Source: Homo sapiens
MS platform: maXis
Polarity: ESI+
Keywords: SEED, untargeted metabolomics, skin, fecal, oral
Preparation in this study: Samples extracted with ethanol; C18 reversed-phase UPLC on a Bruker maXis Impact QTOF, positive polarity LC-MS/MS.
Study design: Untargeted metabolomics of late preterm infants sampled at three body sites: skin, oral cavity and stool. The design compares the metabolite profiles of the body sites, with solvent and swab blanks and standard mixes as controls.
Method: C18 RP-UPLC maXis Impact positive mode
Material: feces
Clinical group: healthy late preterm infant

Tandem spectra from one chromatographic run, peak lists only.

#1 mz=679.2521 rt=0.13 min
m/z 365.1361 ... 999, 337.1055 ... 484, 366.1416 ... 214, 338.1094 ... 152, 367.1458 ... 26, 243.0991 ... 21

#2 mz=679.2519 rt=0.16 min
m/z 365.1362 ... 999, 337.1043 ... 506, 366.1399 ... 187, 338.1072 ... 103, 367.1435 ... 32

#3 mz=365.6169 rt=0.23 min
m/z 138.0549 ... 999, 245.0513 ... 368, 263.0613 ... 266, 144.0653 ... 223, 161.0289 ... 210, 126.0550 ... 175, 143.0193 ... 163, 168.0654 ... 162, 187.0448 ... 158, 203.0405 ... 125

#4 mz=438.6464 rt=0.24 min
m/z 138.0547 ... 999, 245.0511 ... 488, 263.0604 ... 408, 204.0848 ... 340, 168.0670 ... 294, 161.0320 ... 186, 305.0732 ... 155, 187.0453 ... 151, 186.0775 ... 149, 144.0643 ... 140

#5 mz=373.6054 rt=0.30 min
m/z 138.0554 ... 999, 279.0387 ... 949, 144.0659 ... 325, 126.0557 ... 302, 261.0291 ... 286, 219.0179 ... 244, 158.9972 ... 235, 177.0077 ... 218, 168.0657 ... 217, 186.0749 ... 205

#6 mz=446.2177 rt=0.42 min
m/z 132.1022 ... 999, 86.0974 ... 644, 149.0591 ... 146, 133.1056 ... 67, 87.1023 ... 28, 105.0340 ... 21

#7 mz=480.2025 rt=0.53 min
m/z 120.0812 ... 999, 166.0866 ... 897, 149.0603 ... 113, 167.0906 ... 90, 121.0844 ... 85, 131.0488 ... 40, 103.0554 ... 24

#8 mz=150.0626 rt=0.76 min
m/z 105.0350 ... 999, 95.0498 ... 430, 77.0389 ... 261, 106.0387 ... 140, 94.0682 ... 39, 150.0666 ... 39

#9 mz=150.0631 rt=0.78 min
m/z 105.0345 ... 999, 95.0498 ... 342, 77.0400 ... 206, 106.0385 ... 64, 96.0526 ... 44, 99.0045 ... 28, 105.0079 ... 27

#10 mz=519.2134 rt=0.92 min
m/z 188.0711 ... 999, 205.0977 ... 244, 189.0746 ... 141, 146.0605 ... 122, 206.1007 ... 38, 159.0926 ... 37, 144.0818 ... 31

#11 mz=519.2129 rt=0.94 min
m/z 188.0711 ... 999, 205.0977 ... 266, 189.0738 ... 143, 146.0606 ... 132, 159.0923 ... 41, 206.1012 ... 28, 144.0815 ... 27

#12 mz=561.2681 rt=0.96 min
m/z 188.0710 ... 999, 133.0613 ... 413, 205.0978 ... 227, 197.1284 ... 150, 189.0747 ... 100, 146.0607 ... 94, 337.1035 ... 48, 357.1777 ... 42, 159.0919 ... 39, 225.1252 ... 30

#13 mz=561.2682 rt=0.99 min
m/z 188.0713 ... 999, 133.0611 ... 420, 205.0976 ... 224, 189.0743 ... 147, 197.1287 ... 144, 146.0600 ... 99, 337.1042 ... 50, 225.1228 ... 41, 357.1791 ... 36, 206.1013 ... 29

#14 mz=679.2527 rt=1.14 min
m/z 365.1359 ... 999, 337.1050 ... 489, 366.1406 ... 188, 338.1089 ... 120, 367.1402 ... 55, 339.1040 ... 21

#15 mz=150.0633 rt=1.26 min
m/z 105.0351 ... 999, 95.0488 ... 327, 77.0400 ... 233, 94.0637 ... 61, 106.0481 ... 37, 150.0610 ... 36, 96.0540 ... 33

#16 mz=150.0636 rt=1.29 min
m/z 105.0348 ... 999, 95.0501 ... 212, 77.0393 ... 148, 96.0525 ... 40, 106.0404 ... 36, 94.0645 ... 27, 82.0660 ... 23

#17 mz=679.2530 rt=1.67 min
m/z 365.1367 ... 999, 337.1054 ... 516, 366.1400 ... 245, 338.1087 ... 130, 367.1405 ... 44

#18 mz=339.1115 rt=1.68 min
m/z 337.1060 ... 999, 105.0340 ... 385, 163.0743 ... 167, 121.0641 ... 64, 149.0120 ... 57, 95.0489 ... 56, 215.0204 ... 48, 139.0386 ... 43

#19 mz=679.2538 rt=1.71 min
m/z 365.1373 ... 999, 337.1060 ... 500, 366.1400 ... 224, 338.1108 ... 85, 367.1410 ... 21

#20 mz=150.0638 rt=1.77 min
m/z 105.0365 ... 999, 95.0495 ... 407, 77.0396 ... 252, 106.0385 ... 63, 109.0528 ... 31

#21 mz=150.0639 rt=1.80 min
m/z 105.0350 ... 999, 95.0499 ... 256, 77.0403 ... 125, 106.0387 ... 94, 105.0147 ... 49, 96.0544 ... 41

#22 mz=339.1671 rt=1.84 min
m/z 337.1060 ... 999, 105.0350 ... 382, 163.0769 ... 320, 197.1289 ... 274, 86.0989 ... 161, 84.0468 ... 70, 169.0505 ... 53, 129.0673 ... 49, 151.0049 ... 44, 131.0019 ... 43

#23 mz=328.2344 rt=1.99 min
m/z 149.0607 ... 999, 280.1656 ... 443, 105.0339 ... 312, 262.1579 ... 49, 326.1700 ... 48, 281.1624 ... 45, 110.0720 ... 44, 253.1500 ... 38, 136.0802 ... 35, 263.1549 ... 33

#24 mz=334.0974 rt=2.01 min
m/z 149.0606 ... 999, 105.0341 ... 315, 150.0636 ... 100, 106.0388 ... 37

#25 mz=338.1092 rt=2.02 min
m/z 338.1098 ... 999, 197.1294 ... 444, 105.0360 ... 228, 86.0988 ... 176, 84.0456 ... 174, 215.0236 ... 155, 285.0663 ... 155, 191.0244 ... 149

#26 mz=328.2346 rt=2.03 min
m/z 149.0605 ... 999, 280.1679 ... 522, 105.0339 ... 416, 281.1643 ... 80, 326.1788 ... 70, 136.0723 ... 52, 215.0210 ... 46, 89.0641 ... 44, 225.0628 ... 42

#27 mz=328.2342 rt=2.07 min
m/z 149.0608 ... 999, 105.0350 ... 432, 280.1660 ... 341, 326.1750 ... 53, 110.0697 ... 36, 177.1076 ... 35, 215.0231 ... 32

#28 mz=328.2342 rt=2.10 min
m/z 149.0598 ... 999, 105.0334 ... 332, 280.1661 ... 201, 89.0586 ... 49, 215.0219 ... 42, 133.0837 ... 36, 140.0733 ... 35, 84.0843 ... 33, 139.0502 ... 32, 235.0513 ... 31

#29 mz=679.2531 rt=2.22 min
m/z 365.1373 ... 999, 337.1059 ... 652, 366.1406 ... 246, 338.1089 ... 149, 367.1415 ... 34

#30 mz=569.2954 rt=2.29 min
m/z 323.1977 ... 999, 324.2004 ... 206, 251.1263 ... 172, 164.1075 ... 122, 129.1032 ... 117, 196.1342 ... 117, 371.2189 ... 106, 353.2101 ... 100, 389.2295 ... 91, 245.1871 ... 87

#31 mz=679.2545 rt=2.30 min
m/z 365.1377 ... 999, 337.1064 ... 538, 366.1389 ... 237, 338.1107 ... 100, 367.1445 ... 41, 185.0823 ... 30

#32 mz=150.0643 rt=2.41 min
m/z 105.0352 ... 999, 95.0501 ... 464, 77.0402 ... 246, 106.0384 ... 114, 123.0820 ... 36, 96.0546 ... 36

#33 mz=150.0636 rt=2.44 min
m/z 105.0364 ... 999, 95.0495 ... 322, 77.0400 ... 254, 106.0411 ... 89, 96.0531 ... 37, 150.0628 ... 36, 81.0349 ... 33

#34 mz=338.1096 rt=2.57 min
m/z 218.0857 ... 999, 338.1107 ... 903, 121.0676 ... 751, 158.0479 ... 457, 297.0524 ... 336, 317.1035 ... 326, 315.0648 ... 293, 289.1097 ... 278, 99.0831 ... 231, 149.0289 ... 229

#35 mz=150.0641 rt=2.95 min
m/z 105.0345 ... 999, 95.0497 ... 449, 77.0401 ... 299, 106.0392 ... 63, 96.0535 ... 39

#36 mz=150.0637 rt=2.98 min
m/z 105.0358 ... 999, 95.0502 ... 251, 77.0401 ... 217, 106.0375 ... 52

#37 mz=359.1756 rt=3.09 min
m/z 163.0760 ... 999, 235.0870 ... 860, 217.0767 ... 700, 105.0341 ... 696, 199.0659 ... 281, 201.1247 ... 215, 233.0716 ... 187, 161.0604 ... 168, 137.0609 ... 153, 86.0977 ... 146

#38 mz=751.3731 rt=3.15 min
m/z 138.0559 ... 999, 545.2960 ... 703, 204.0881 ... 577, 168.0669 ... 576, 366.1406 ... 426, 186.0772 ... 313, 546.2981 ... 227, 126.0561 ... 202, 144.0672 ... 102, 294.1847 ... 101

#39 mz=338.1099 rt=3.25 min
m/z 121.0662 ... 999, 338.1084 ... 693, 130.0687 ... 243, 84.0818 ... 218, 215.0287 ... 168, 150.0915 ... 165, 112.0381 ... 163, 217.1321 ... 163, 105.0400 ... 161, 122.0683 ... 156

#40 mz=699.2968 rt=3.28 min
m/z 130.0660 ... 999, 350.1514 ... 576, 351.1562 ... 114, 131.0699 ... 93, 181.0518 ... 39, 170.0626 ... 31, 132.0776 ... 25, 221.0964 ... 21, 383.2065 ... 21

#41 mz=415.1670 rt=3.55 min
m/z 245.0714 ... 999, 263.0810 ... 962, 227.0615 ... 290, 264.0859 ... 107, 281.0916 ... 98, 415.1656 ... 81, 121.0650 ... 75, 246.0757 ... 74, 189.0414 ... 45, 86.0971 ... 37

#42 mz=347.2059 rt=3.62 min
m/z 347.2059 ... 999, 345.2202 ... 232, 121.0656 ... 183, 225.1606 ... 160, 207.1519 ... 80, 304.1950 ... 48, 226.1643 ... 41, 286.1835 ... 33, 107.0501 ... 21, 103.0566 ... 20

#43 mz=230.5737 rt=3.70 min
m/z 105.0351 ... 999, 215.0243 ... 884, 197.0135 ... 561, 149.0609 ... 476, 179.0030 ... 306, 160.9919 ... 145, 95.0500 ... 118, 106.0386 ... 83, 77.0404 ... 79, 216.0281 ... 74

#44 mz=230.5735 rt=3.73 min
m/z 105.0351 ... 999, 215.0242 ... 797, 197.0136 ... 519, 149.0608 ... 428, 179.0028 ... 299, 95.0508 ... 121, 160.9927 ... 115, 106.0390 ... 105, 77.0401 ... 82, 150.0647 ... 82

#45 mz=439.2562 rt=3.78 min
m/z 233.0798 ... 999, 133.0870 ... 547, 89.0603 ... 457, 437.2560 ... 264, 177.1130 ... 185, 231.1030 ... 132, 73.0313 ... 128, 121.0660 ... 102, 90.0660 ... 71, 149.0628 ... 64

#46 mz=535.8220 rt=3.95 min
m/z 133.0869 ... 999, 89.0608 ... 674, 177.1135 ... 552, 144.0780 ... 342, 221.1391 ... 207, 166.0919 ... 177, 134.0900 ... 103, 124.0815 ... 87, 102.0674 ... 81, 513.2783 ... 71

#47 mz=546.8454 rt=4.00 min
m/z 337.1072 ... 999, 133.0870 ... 367, 89.0605 ... 303, 338.1115 ... 201, 177.1133 ... 173, 233.0803 ... 150, 124.0809 ... 66, 144.0792 ... 60, 102.0686 ... 57, 544.3041 ... 54

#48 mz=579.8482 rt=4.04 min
m/z 133.0871 ... 999, 89.0607 ... 633, 177.1135 ... 557, 144.0784 ... 278, 337.1069 ... 213, 166.0913 ... 195, 267.1599 ... 122, 134.0899 ... 106, 188.1051 ... 105, 124.0812 ... 100

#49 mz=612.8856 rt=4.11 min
m/z 133.0868 ... 999, 89.0612 ... 625, 177.1129 ... 477, 611.3332 ... 281, 221.1385 ... 162, 102.0687 ... 148, 166.0889 ... 144, 144.0773 ... 143, 337.1089 ... 133, 303.1231 ... 119

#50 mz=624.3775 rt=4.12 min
m/z 622.0330 ... 999, 540.0096 ... 102, 477.9919 ... 39, 558.0198 ... 38, 475.9949 ... 21

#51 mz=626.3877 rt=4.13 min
m/z 623.0385 ... 999, 624.0412 ... 257, 133.0876 ... 137, 541.0132 ... 86, 89.0617 ... 85, 102.0699 ... 45, 177.1141 ... 40, 622.0383 ... 38, 124.0824 ... 34, 478.9982 ... 29

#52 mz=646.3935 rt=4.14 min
m/z 337.1085 ... 999, 133.0875 ... 451, 89.0609 ... 390, 177.1138 ... 258, 144.0776 ... 195, 166.0923 ... 182, 149.0623 ... 131, 221.1425 ... 99, 102.0690 ... 92, 181.0512 ... 82

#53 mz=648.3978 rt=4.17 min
m/z 337.1089 ... 999, 133.0874 ... 122, 338.1111 ... 122, 89.0610 ... 71, 177.1134 ... 49, 149.0617 ... 46, 335.1871 ... 36, 102.0696 ... 33, 124.0822 ... 27, 305.1791 ... 21

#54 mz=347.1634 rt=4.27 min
m/z 191.0842 ... 999, 105.0356 ... 944, 174.0922 ... 892, 121.0671 ... 804, 93.0725 ... 664, 249.1445 ... 621, 305.1734 ... 605, 119.0856 ... 586, 183.1021 ... 504, 345.1747 ... 504

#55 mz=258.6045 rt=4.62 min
m/z 215.0237 ... 999, 105.0345 ... 679, 197.0130 ... 513, 179.0025 ... 371, 163.0759 ... 253, 160.9911 ... 132, 216.0282 ... 104, 233.0344 ... 74, 106.0381 ... 60, 95.0504 ... 55

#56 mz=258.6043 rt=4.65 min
m/z 105.0341 ... 999, 215.0240 ... 695, 197.0124 ... 459, 163.0759 ... 358, 179.0025 ... 259, 160.9904 ... 75, 85.0284 ... 72, 95.0504 ... 61, 106.0383 ... 59, 233.0332 ... 59

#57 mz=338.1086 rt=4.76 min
m/z 338.1060 ... 999, 121.0660 ... 646, 130.0655 ... 576, 167.0726 ... 493, 336.2288 ... 434, 176.0717 ... 414, 105.0345 ... 411, 194.1167 ... 302, 215.0252 ... 274, 247.0874 ... 265

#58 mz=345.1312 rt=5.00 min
m/z 105.0334 ... 999, 163.0750 ... 839, 179.0705 ... 303, 149.0595 ... 219, 135.0439 ... 202, 345.1327 ... 178, 164.0778 ... 94, 343.2351 ... 64, 211.1318 ... 58, 150.0665 ... 53

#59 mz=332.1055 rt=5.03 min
m/z 149.0598 ... 999, 105.0336 ... 230, 140.0142 ... 202, 177.0289 ... 150, 150.0620 ... 92, 106.0361 ... 26, 145.1012 ... 22, 332.1050 ... 22

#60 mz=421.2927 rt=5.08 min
m/z 421.2930 ... 999, 419.2414 ... 344, 149.0593 ... 246, 149.0239 ... 238, 419.2762 ... 218, 403.2794 ... 168, 419.2076 ... 145, 299.1740 ... 108, 121.0644 ... 89, 105.0330 ... 82

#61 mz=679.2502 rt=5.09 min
m/z 365.1351 ... 999, 337.1035 ... 643, 366.1387 ... 205, 338.1064 ... 128, 677.3851 ... 46, 367.1438 ... 46, 676.3979 ... 46, 367.2082 ... 44, 367.1720 ... 35, 315.1351 ... 33

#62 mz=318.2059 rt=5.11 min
m/z 121.0648 ... 999, 202.0854 ... 421, 272.1645 ... 352, 201.0784 ... 328, 149.0595 ... 176, 150.0632 ... 155, 105.0336 ... 104, 122.0680 ... 83, 216.1017 ... 83, 244.1685 ... 70

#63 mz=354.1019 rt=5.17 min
m/z 354.1054 ... 999, 267.1208 ... 556, 215.0222 ... 534, 105.0334 ... 527, 107.0873 ... 517, 352.2095 ... 465, 163.0719 ... 453, 166.1235 ... 420, 158.0925 ... 391, 179.0026 ... 356

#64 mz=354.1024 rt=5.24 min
m/z 354.1042 ... 999, 105.0323 ... 484, 197.0112 ... 347, 352.2159 ... 290, 215.0227 ... 282, 105.0707 ... 245, 119.0836 ... 235, 179.0021 ... 233, 243.1863 ... 233, 149.0606 ... 206

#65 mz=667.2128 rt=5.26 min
m/z 337.1037 ... 999, 353.0980 ... 800, 609.2513 ... 256, 338.1061 ... 156, 354.1028 ... 152, 549.2297 ... 140, 335.2176 ... 138, 227.1429 ... 110, 335.1851 ... 71, 489.2090 ... 53

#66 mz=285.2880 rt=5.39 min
m/z 240.2315 ... 999, 241.2333 ... 189, 215.0210 ... 109, 285.2877 ... 58, 95.0844 ... 55, 81.0700 ... 48, 138.9778 ... 44, 183.1750 ... 42, 105.0346 ... 40, 91.0538 ... 38

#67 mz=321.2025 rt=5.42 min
m/z 321.2013 ... 999, 319.1854 ... 237, 220.1748 ... 125, 219.1716 ... 121, 221.0825 ... 95, 197.0121 ... 88, 105.0327 ... 85, 319.2251 ... 80, 95.0868 ... 77, 121.0634 ... 71

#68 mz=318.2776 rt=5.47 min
m/z 219.1734 ... 999, 149.0591 ... 403, 150.0622 ... 272, 220.1755 ... 178, 203.1414 ... 147, 105.0337 ... 139, 106.0364 ... 87, 204.1457 ... 32, 121.0641 ... 28, 151.0636 ... 28

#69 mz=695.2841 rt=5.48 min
m/z 695.2850 ... 999, 635.2634 ... 460, 253.1583 ... 238, 636.2656 ... 171, 575.2416 ... 171, 515.2245 ... 93, 254.1607 ... 79, 455.2002 ... 69, 395.1824 ... 57, 169.0987 ... 52

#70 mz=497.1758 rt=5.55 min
m/z 497.1746 ... 999, 233.0766 ... 141, 381.0930 ... 124, 495.1913 ... 54, 261.1095 ... 40, 382.0984 ... 24, 495.2631 ... 24, 188.0679 ... 22, 149.0608 ... 20, 105.0325 ... 19

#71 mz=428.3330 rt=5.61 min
m/z 272.1828 ... 999, 226.1794 ... 618, 203.0676 ... 231, 382.3291 ... 189, 185.0589 ... 155, 227.1837 ... 154, 412.2839 ... 121, 215.0221 ... 119, 273.1887 ... 118, 121.0626 ... 100

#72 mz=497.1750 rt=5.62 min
m/z 497.1747 ... 999, 233.0764 ... 113, 381.0910 ... 80, 157.0846 ... 22, 234.0774 ... 17, 382.0914 ... 17, 149.0596 ... 15, 305.0952 ... 13, 495.2903 ... 12, 299.1342 ... 10

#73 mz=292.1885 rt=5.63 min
m/z 120.0800 ... 999, 166.0845 ... 166, 135.1161 ... 113, 133.1011 ... 101, 91.0533 ... 85, 109.0639 ... 78, 121.0623 ... 74, 109.0995 ... 74, 215.0185 ... 73, 105.0715 ... 70

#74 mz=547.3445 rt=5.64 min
m/z 337.1031 ... 999, 545.3477 ... 458, 338.1036 ... 256, 433.2897 ... 226, 233.0756 ... 204, 189.1118 ... 204, 387.2341 ... 192, 125.0964 ... 165, 431.2713 ... 135, 359.2413 ... 131

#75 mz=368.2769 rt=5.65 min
m/z 85.0285 ... 999, 368.2770 ... 508, 144.1014 ... 116, 189.1615 ... 105, 133.1010 ... 70, 163.1461 ... 69, 109.1007 ... 69, 95.0857 ... 68, 123.1160 ... 52, 81.0700 ... 47

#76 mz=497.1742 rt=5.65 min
m/z 497.1746 ... 999, 381.0909 ... 140, 233.0765 ... 140, 382.0946 ... 33, 234.0818 ... 17, 157.0824 ... 15, 305.0952 ... 14, 375.1415 ... 10, 149.0585 ... 8, 495.3219 ... 7

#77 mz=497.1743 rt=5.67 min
m/z 497.1743 ... 999, 233.0767 ... 322, 381.0912 ... 305, 382.0945 ... 61, 234.0795 ... 41, 383.0968 ... 12, 305.0962 ... 10, 157.0822 ... 9, 277.0648 ... 9, 149.0587 ... 8

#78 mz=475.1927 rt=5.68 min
m/z 149.0585 ... 999, 105.0327 ... 191, 163.0740 ... 108, 150.0628 ... 89, 257.0963 ... 54, 193.0853 ... 54, 149.0237 ... 43, 355.1700 ... 36, 473.2962 ... 35, 361.1223 ... 33

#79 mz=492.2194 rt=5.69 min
m/z 149.0588 ... 999, 381.0919 ... 348, 233.0762 ... 334, 163.0749 ... 259, 105.0332 ... 212, 149.0231 ... 112, 277.0663 ... 106, 150.0622 ... 88, 193.0843 ... 76, 129.0514 ... 51

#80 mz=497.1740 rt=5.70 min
m/z 497.1740 ... 999, 233.0758 ... 237, 381.0902 ... 217, 277.0656 ... 172, 129.0516 ... 71, 382.0949 ... 53, 234.0797 ... 31, 278.0695 ... 29, 375.1378 ... 24, 105.0320 ... 12

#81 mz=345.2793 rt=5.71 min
m/z 85.0282 ... 999, 105.0332 ... 610, 163.0738 ... 553, 144.1002 ... 231, 285.2038 ... 186, 164.0766 ... 98, 345.2811 ... 92, 183.1721 ... 75, 86.0323 ... 47, 81.0712 ... 39

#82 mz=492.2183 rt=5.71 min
m/z 149.0592 ... 999, 163.0735 ... 921, 105.0335 ... 423, 381.0909 ... 397, 277.0656 ... 383, 149.0211 ... 355, 233.0767 ... 267, 150.0631 ... 146, 164.0765 ... 126, 375.1377 ... 118

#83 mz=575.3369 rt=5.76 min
m/z 337.1025 ... 999, 261.1078 ... 706, 227.1245 ... 558, 365.1335 ... 508, 125.0945 ... 450, 189.1097 ... 368, 245.1356 ... 300, 171.1009 ... 281, 397.3088 ... 280, 387.2354 ... 258

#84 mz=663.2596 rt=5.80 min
m/z 299.1361 ... 999, 371.2065 ... 324, 300.1402 ... 282, 369.1921 ... 134, 353.1958 ... 110, 326.1256 ... 102, 663.2625 ... 90, 389.2186 ... 85, 313.1156 ... 75, 443.1776 ... 69

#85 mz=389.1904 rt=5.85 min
m/z 119.0481 ... 999, 389.1901 ... 551, 233.0761 ... 191, 149.0236 ... 91, 155.0332 ... 91, 105.0312 ... 82, 137.0577 ... 69, 105.0670 ... 69, 125.0932 ... 67, 91.0554 ... 63

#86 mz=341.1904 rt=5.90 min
m/z 105.0327 ... 999, 163.0744 ... 889, 341.1894 ... 846, 285.1265 ... 141, 269.1330 ... 96, 106.0381 ... 75, 164.0767 ... 50, 125.0961 ... 48, 133.0631 ... 47, 121.1015 ... 46

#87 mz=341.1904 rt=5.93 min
m/z 105.0329 ... 999, 163.0735 ... 832, 341.1906 ... 367, 269.1330 ... 85, 161.0576 ... 74, 285.1282 ... 72, 117.0659 ... 70, 106.0355 ... 62, 121.0649 ... 54, 164.0778 ... 49

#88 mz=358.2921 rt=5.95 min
m/z 121.0278 ... 999, 85.0282 ... 782, 163.0745 ... 759, 105.0331 ... 694, 179.0690 ... 449, 358.2930 ... 439, 299.2197 ... 163, 122.0305 ... 85, 180.0744 ... 85, 197.1855 ... 82

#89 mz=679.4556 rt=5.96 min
m/z 679.4548 ... 999, 365.1326 ... 400, 337.1018 ... 132, 366.1369 ... 85, 677.4399 ... 40, 501.3498 ... 32, 335.2187 ... 29, 367.2041 ... 29, 363.1139 ... 23, 365.2262 ... 20

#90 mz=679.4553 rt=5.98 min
m/z 365.1326 ... 999, 679.4535 ... 894, 337.1011 ... 527, 366.1373 ... 241, 149.0576 ... 165, 338.1047 ... 130, 283.0233 ... 115, 363.1163 ... 100, 677.4379 ... 67, 349.1433 ... 57

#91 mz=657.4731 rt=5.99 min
m/z 339.1068 ... 999, 338.1049 ... 989, 337.1016 ... 567, 340.1111 ... 535, 341.1107 ... 86, 149.0592 ... 80, 165.0904 ... 66, 619.2214 ... 61, 425.3367 ... 39, 469.0428 ... 34

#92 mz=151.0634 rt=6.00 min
m/z 105.0345 ... 999, 95.0488 ... 334, 77.0391 ... 264, 149.0585 ... 180, 106.0375 ... 165, 96.0524 ... 42, 78.0422 ... 27

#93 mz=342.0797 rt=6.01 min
m/z 105.0329 ... 999, 149.0582 ... 634, 283.0235 ... 264, 238.9969 ... 200, 150.9828 ... 182, 212.9819 ... 167, 195.0091 ... 97, 163.0741 ... 97, 168.9928 ... 85, 106.0363 ... 78

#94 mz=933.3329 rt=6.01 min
m/z 619.2192 ... 999, 620.2226 ... 359, 637.2288 ... 114, 621.2210 ... 106, 469.0429 ... 78, 638.2330 ... 39, 622.2228 ... 22

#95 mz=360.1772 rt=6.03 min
m/z 149.0585 ... 999, 105.0330 ... 280, 150.0620 ... 106, 106.0366 ... 23

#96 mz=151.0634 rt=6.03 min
m/z 105.0345 ... 999, 95.0487 ... 355, 77.0389 ... 283, 149.0585 ... 172, 106.0375 ... 166, 96.0522 ... 44, 78.0422 ... 26

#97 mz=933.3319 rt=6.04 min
m/z 619.2188 ... 999, 620.2217 ... 356, 637.2291 ... 114, 621.2209 ... 109, 469.0432 ... 86, 638.2321 ... 41, 622.2224 ... 22

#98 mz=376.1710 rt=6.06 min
m/z 149.0582 ... 999, 105.0328 ... 223, 150.0616 ... 102

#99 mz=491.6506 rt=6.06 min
m/z 334.0927 ... 999, 149.0581 ... 636, 105.0327 ... 419, 475.1010 ... 296, 371.0758 ... 121, 335.0957 ... 119, 215.0202 ... 113, 285.0612 ... 98, 389.0858 ... 96, 476.1046 ... 83

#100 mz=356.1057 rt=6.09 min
m/z 149.0582 ... 999, 105.0325 ... 479, 215.0194 ... 116, 197.0093 ... 84, 119.0478 ... 51, 285.0602 ... 47, 311.0779 ... 43, 150.0607 ... 40, 267.0521 ... 37, 178.9989 ... 36
